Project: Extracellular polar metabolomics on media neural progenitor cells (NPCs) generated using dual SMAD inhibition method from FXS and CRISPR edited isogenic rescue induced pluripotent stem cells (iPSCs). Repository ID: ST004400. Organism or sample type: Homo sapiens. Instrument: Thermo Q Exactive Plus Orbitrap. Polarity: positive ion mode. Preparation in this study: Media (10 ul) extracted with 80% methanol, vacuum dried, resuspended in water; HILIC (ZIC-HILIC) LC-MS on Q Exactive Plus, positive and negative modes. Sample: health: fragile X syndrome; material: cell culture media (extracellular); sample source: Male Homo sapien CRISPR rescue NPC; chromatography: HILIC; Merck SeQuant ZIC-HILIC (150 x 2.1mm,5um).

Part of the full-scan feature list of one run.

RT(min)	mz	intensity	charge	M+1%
5.58	105.933	4.6e5	-	-
5.58	74.060	4.3e5	-	-
5.60	215.102	5.2e5	-	-
5.67	477.306	3.8e5	-	-
5.72	130.050	4.0e5	-	-
5.72	143.118	3.2e5	-	-
5.79	283.095	4.8e5	-	-
5.79	140.070	4.5e5	-	-
5.79	368.257	4.2e5	-	-
5.81	607.238	4.6e5	-	-
5.81	135.027	2.8e5	-	-
5.81	215.139	2.8e5	-	-
5.81	132.081	2.6e5	-	-
5.84	146.060	4.8e5	-	-
5.84	280.138	3.9e5	-	-
5.86	262.128	4.2e5	-	-
5.86	108.978	3.8e5	-	-
5.86	734.276	3.3e5	2	69
5.86	134.035	3.2e5	-	-
5.86	136.021	2.3e5	-	-
5.88	342.169	3.8e5	-	-
5.88	726.285	3.8e5	-	-
5.88	192.065	2.4e5	-	-
5.88	190.086	1.8e5	-	-
5.88	192.102	1.4e5	-	-
5.91	180.999	4.7e5	-	-
5.91	533.124	3.5e5	1	56
5.91	396.227	3.0e5	-	-
5.91	409.211	2.6e5	-	-
5.91	302.114	1.9e5	-	-
5.91	134.027	1.6e5	-	-
5.91	775.237	1.4e5	-	-
5.91	219.134	1.3e5	-	-
5.91	213.094	1.1e5	-	-
5.93	299.043	3.0e5	-	-
5.93	754.258	2.5e5	-	-
5.93	488.189	2.0e5	-	-
5.93	148.116	1.9e5	-	-
5.93	212.041	1.6e5	-	-
5.95	354.078	3.3e5	-	-
5.95	755.252	1.9e5	-	-
5.95	537.142	1.9e5	-	-
5.95	134.117	1.8e5	-	-
5.95	248.112	1.4e5	-	-
5.95	177.095	1.3e5	-	-
5.98	315.017	4.5e5	-	-
5.98	710.273	3.0e5	-	-
5.98	253.118	1.0e5	-	-
6.00	209.092	5.3e5	-	-
6.00	759.265	2.2e5	-	-
6.00	116.107	1.9e5	-	-
6.00	121.040	1.6e5	-	-
6.00	279.093	1.3e5	-	-
6.00	168.149	1.1e5	-	-
6.02	140.070	4.5e5	-	-
6.02	137.071	3.9e5	-	-
6.02	472.176	3.5e5	-	-
6.02	133.076	3.3e5	-	-
6.02	173.128	2.8e5	-	-
6.02	136.067	2.0e5	-	-
6.02	207.076	1.0e5	-	-
6.05	138.055	4.2e5	-	-
6.05	127.039	1.5e5	-	-
6.05	244.092	1.2e5	-	-
6.07	283.069	3.4e5	-	-
6.07	227.102	2.6e5	-	-
6.07	230.102	2.2e5	-	-
6.07	222.112	1.9e5	-	-
6.07	220.118	1.6e5	-	-
6.07	217.097	1.5e5	-	-
6.07	203.081	1.3e5	-	-
6.07	167.093	1.2e5	-	-
6.07	229.097	9.3e4	-	-
6.10	163.086	3.4e5	-	-
6.10	168.065	3.3e5	-	-
6.10	142.086	3.2e5	-	-
6.10	206.081	2.9e5	-	-
6.10	220.097	1.7e5	-	-
6.10	111.064	1.4e5	-	-
6.10	238.107	1.4e5	-	-
6.10	232.118	1.3e5	-	-
6.10	211.144	1.2e5	-	-
6.10	176.070	1.2e5	-	-
6.10	175.108	1.2e5	-	-
6.10	127.032	1.0e5	-	-
6.12	177.066	1.3e5	-	-
6.12	199.086	1.3e5	-	-
6.12	248.077	1.3e5	-	-
6.12	277.199	1.2e5	-	-
6.12	176.082	8.9e4	-	-
6.14	206.024	4.0e5	-	-
6.14	118.082	2.1e5	-	-
6.14	212.118	1.6e5	-	-
6.17	247.166	4.5e5	-	-
6.17	146.980	3.8e5	-	-
6.17	175.144	1.9e5	-	-
6.17	416.373	1.3e5	-	-
6.17	249.123	1.3e5	-	-
6.17	200.184	1.2e5	-	-
6.17	169.076	1.2e5	-	-
